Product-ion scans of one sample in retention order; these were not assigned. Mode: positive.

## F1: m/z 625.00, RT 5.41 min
91.054 [50]; 105.070 [45]; 114.091 [85]; 115.054 [40]; 119.085 [37]; 131.085 [40]; 149.096 [43]; 198.113 [36]; 222.128 [35]; 226.157 [65]; 228.165 [41]; 230.191 [45]; 238.157 [54]; 451.276 [100]

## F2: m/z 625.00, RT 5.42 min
91.054 [56]; 105.070 [50]; 114.091 [86]; 115.054 [40]; 119.085 [36]; 131.085 [47]; 149.096 [51]; 226.156 [78]; 228.165 [46]; 230.190 [48]; 238.158 [62]; 262.161 [45]; 451.276 [100]; 494.268 [44]

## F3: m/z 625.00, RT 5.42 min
91.054 [57]; 105.070 [45]; 114.091 [88]; 131.085 [48]; 133.092 [48]; 149.096 [56]; 226.157 [100]; 228.168 [49]; 230.191 [55]; 238.158 [90]; 262.162 [73]; 451.277 [73]; 459.235 [83]; 494.269 [75]

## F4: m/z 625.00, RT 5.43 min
91.054 [32]; 114.091 [50]; 131.085 [27]; 149.096 [32]; 154.122 [33]; 226.157 [67]; 228.169 [32]; 230.190 [38]; 238.158 [72]; 262.162 [44]; 459.234 [100]; 460.237 [27]; 494.268 [74]; 494.770 [30]

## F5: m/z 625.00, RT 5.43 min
91.055 [23]; 114.091 [36]; 149.096 [22]; 154.122 [53]; 171.149 [39]; 226.158 [51]; 228.169 [24]; 230.190 [34]; 238.158 [62]; 262.161 [28]; 459.235 [100]; 460.238 [26]; 494.268 [66]; 494.770 [28]

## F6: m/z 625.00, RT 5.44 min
91.054 [30]; 105.070 [26]; 114.091 [42]; 115.055 [26]; 154.123 [97]; 171.149 [72]; 226.158 [50]; 228.170 [33]; 230.190 [46]; 238.159 [74]; 240.173 [31]; 459.235 [100]; 494.268 [63]; 494.770 [27]

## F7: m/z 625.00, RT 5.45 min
91.054 [28]; 105.070 [23]; 114.091 [39]; 154.122 [100]; 171.149 [76]; 222.128 [32]; 223.135 [31]; 226.158 [40]; 228.170 [31]; 230.190 [43]; 238.158 [68]; 240.174 [48]; 459.234 [55]; 494.268 [32]

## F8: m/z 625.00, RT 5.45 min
91.054 [31]; 105.070 [27]; 114.091 [45]; 115.055 [29]; 154.122 [100]; 171.149 [76]; 222.128 [44]; 223.135 [43]; 226.158 [42]; 228.170 [31]; 230.190 [43]; 238.158 [75]; 240.174 [78]; 459.234 [29]

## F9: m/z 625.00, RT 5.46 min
91.054 [32]; 105.070 [30]; 114.091 [51]; 115.054 [29]; 128.063 [28]; 154.122 [72]; 171.149 [57]; 222.128 [44]; 223.135 [36]; 226.157 [47]; 228.169 [36]; 230.190 [41]; 238.159 [75]; 240.174 [100]

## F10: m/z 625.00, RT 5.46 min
91.054 [37]; 105.070 [35]; 114.091 [53]; 115.054 [29]; 128.064 [28]; 154.122 [38]; 171.149 [29]; 222.128 [41]; 223.135 [27]; 226.157 [52]; 228.171 [36]; 230.190 [40]; 238.158 [88]; 240.174 [100]

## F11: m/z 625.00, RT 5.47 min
91.054 [39]; 105.070 [34]; 114.091 [60]; 115.054 [33]; 119.085 [30]; 131.084 [30]; 149.096 [32]; 226.157 [61]; 228.170 [32]; 230.190 [35]; 238.158 [100]; 240.174 [90]; 564.361 [30]; 604.895 [31]

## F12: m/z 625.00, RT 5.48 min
91.054 [38]; 105.070 [35]; 114.092 [58]; 115.054 [32]; 119.086 [27]; 131.085 [28]; 149.096 [31]; 226.157 [71]; 228.172 [28]; 230.190 [35]; 238.159 [100]; 240.174 [73]; 564.361 [59]; 604.896 [27]

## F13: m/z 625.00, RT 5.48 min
91.054 [40]; 105.070 [37]; 114.091 [69]; 115.054 [36]; 131.084 [32]; 149.096 [41]; 210.143 [35]; 226.158 [81]; 228.167 [43]; 230.190 [39]; 238.158 [94]; 240.174 [62]; 451.277 [49]; 564.360 [100]

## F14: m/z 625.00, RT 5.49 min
91.054 [42]; 105.070 [33]; 114.091 [65]; 115.054 [30]; 149.096 [36]; 210.144 [39]; 226.158 [68]; 228.166 [39]; 230.190 [40]; 238.159 [71]; 240.174 [48]; 451.277 [75]; 564.360 [100]; 565.364 [29]

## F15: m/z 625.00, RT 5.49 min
91.054 [49]; 105.070 [41]; 114.091 [73]; 115.054 [37]; 121.065 [42]; 149.096 [48]; 226.158 [78]; 228.167 [48]; 230.190 [56]; 238.158 [69]; 240.174 [45]; 242.190 [40]; 451.277 [100]; 564.361 [93]

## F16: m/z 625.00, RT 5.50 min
91.054 [68]; 105.070 [44]; 114.092 [98]; 115.054 [45]; 121.065 [49]; 149.096 [63]; 226.158 [99]; 228.170 [52]; 230.190 [81]; 238.158 [73]; 240.174 [48]; 242.190 [54]; 451.277 [100]; 564.362 [71]

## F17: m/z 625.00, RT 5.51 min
91.054 [62]; 105.070 [47]; 107.050 [51]; 114.092 [94]; 115.055 [45]; 149.096 [62]; 226.158 [100]; 228.170 [54]; 230.190 [77]; 238.157 [70]; 240.174 [50]; 242.190 [57]; 451.277 [60]; 516.281 [64]

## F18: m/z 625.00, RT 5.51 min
91.055 [52]; 105.070 [45]; 107.049 [62]; 114.091 [77]; 115.055 [42]; 149.096 [45]; 226.158 [94]; 228.168 [59]; 230.190 [65]; 238.158 [64]; 240.174 [55]; 242.190 [51]; 516.281 [100]; 516.784 [48]

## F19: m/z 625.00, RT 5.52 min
91.054 [33]; 105.070 [28]; 107.049 [51]; 114.091 [56]; 119.085 [26]; 149.096 [28]; 226.158 [55]; 228.168 [42]; 230.190 [39]; 238.158 [40]; 240.174 [39]; 242.190 [35]; 516.281 [100]; 516.783 [43]

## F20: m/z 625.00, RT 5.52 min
91.054 [37]; 105.070 [34]; 107.049 [44]; 114.091 [65]; 115.054 [29]; 149.096 [32]; 226.158 [58]; 228.167 [41]; 230.190 [45]; 238.159 [45]; 240.174 [45]; 242.190 [37]; 516.281 [100]; 516.784 [45]

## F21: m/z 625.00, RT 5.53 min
91.054 [53]; 105.070 [48]; 114.091 [100]; 115.054 [45]; 119.086 [45]; 131.084 [43]; 149.096 [44]; 226.156 [69]; 228.166 [57]; 230.190 [65]; 238.158 [61]; 240.174 [59]; 242.190 [52]; 516.282 [99]

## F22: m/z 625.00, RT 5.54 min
91.054 [57]; 105.070 [54]; 114.091 [100]; 119.086 [47]; 131.085 [46]; 149.096 [49]; 226.157 [64]; 228.167 [52]; 230.191 [68]; 238.158 [56]; 240.174 [64]; 242.190 [54]; 516.282 [50]; 564.360 [62]

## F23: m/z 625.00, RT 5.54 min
91.054 [45]; 105.070 [41]; 114.091 [83]; 119.086 [39]; 131.085 [38]; 149.096 [40]; 226.156 [44]; 228.166 [44]; 230.190 [58]; 238.158 [39]; 240.174 [41]; 242.190 [47]; 252.175 [37]; 564.361 [100]

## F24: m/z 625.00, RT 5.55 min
91.055 [29]; 105.070 [26]; 114.091 [54]; 115.055 [23]; 119.086 [23]; 149.096 [24]; 226.158 [30]; 228.167 [33]; 230.190 [39]; 238.158 [26]; 240.173 [26]; 242.190 [33]; 564.361 [100]; 565.365 [29]

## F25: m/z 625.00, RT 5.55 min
91.054 [24]; 114.092 [48]; 188.128 [23]; 226.157 [30]; 228.169 [35]; 230.190 [33]; 238.158 [24]; 242.190 [32]; 334.108 [78]; 335.104 [27]; 352.118 [36]; 384.145 [31]; 564.361 [100]; 565.364 [28]

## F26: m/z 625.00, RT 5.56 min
114.092 [24]; 226.158 [18]; 228.172 [15]; 230.190 [16]; 242.190 [18]; 281.044 [13]; 307.096 [18]; 316.097 [16]; 334.107 [100]; 335.102 [38]; 352.118 [49]; 384.144 [38]; 564.361 [48]; 565.364 [14]

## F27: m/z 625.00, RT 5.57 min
114.091 [15]; 226.158 [12]; 228.168 [11]; 230.190 [9]; 242.190 [11]; 281.045 [13]; 307.096 [19]; 316.096 [16]; 334.107 [100]; 335.102 [40]; 352.117 [50]; 353.121 [11]; 384.144 [39]; 564.361 [29]

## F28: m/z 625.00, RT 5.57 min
114.091 [14]; 226.158 [10]; 228.169 [9]; 242.190 [9]; 281.044 [13]; 307.096 [18]; 316.097 [17]; 334.107 [100]; 335.102 [39]; 352.117 [49]; 353.122 [10]; 384.144 [39]; 385.148 [8]; 564.361 [23]

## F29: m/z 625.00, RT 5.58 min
91.054 [11]; 114.091 [20]; 228.169 [14]; 240.174 [12]; 242.190 [11]; 281.044 [12]; 307.096 [18]; 316.097 [15]; 334.107 [100]; 335.102 [38]; 352.118 [50]; 353.121 [11]; 384.143 [39]; 564.360 [24]

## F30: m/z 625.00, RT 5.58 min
91.054 [23]; 105.070 [19]; 114.091 [37]; 119.085 [19]; 158.117 [31]; 228.170 [34]; 238.158 [22]; 240.174 [35]; 242.190 [22]; 334.107 [100]; 335.103 [38]; 352.118 [51]; 384.144 [40]; 564.361 [28]

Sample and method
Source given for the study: cover crops
Study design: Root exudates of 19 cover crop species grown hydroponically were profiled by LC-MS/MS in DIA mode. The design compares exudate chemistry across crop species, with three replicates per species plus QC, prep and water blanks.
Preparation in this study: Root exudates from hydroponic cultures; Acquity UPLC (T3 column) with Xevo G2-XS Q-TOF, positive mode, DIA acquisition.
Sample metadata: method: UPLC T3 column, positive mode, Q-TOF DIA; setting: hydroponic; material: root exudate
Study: CoverCrop RootExudates LCMS/MS DIA
Keywords: cover crops, root exudates
MassIVE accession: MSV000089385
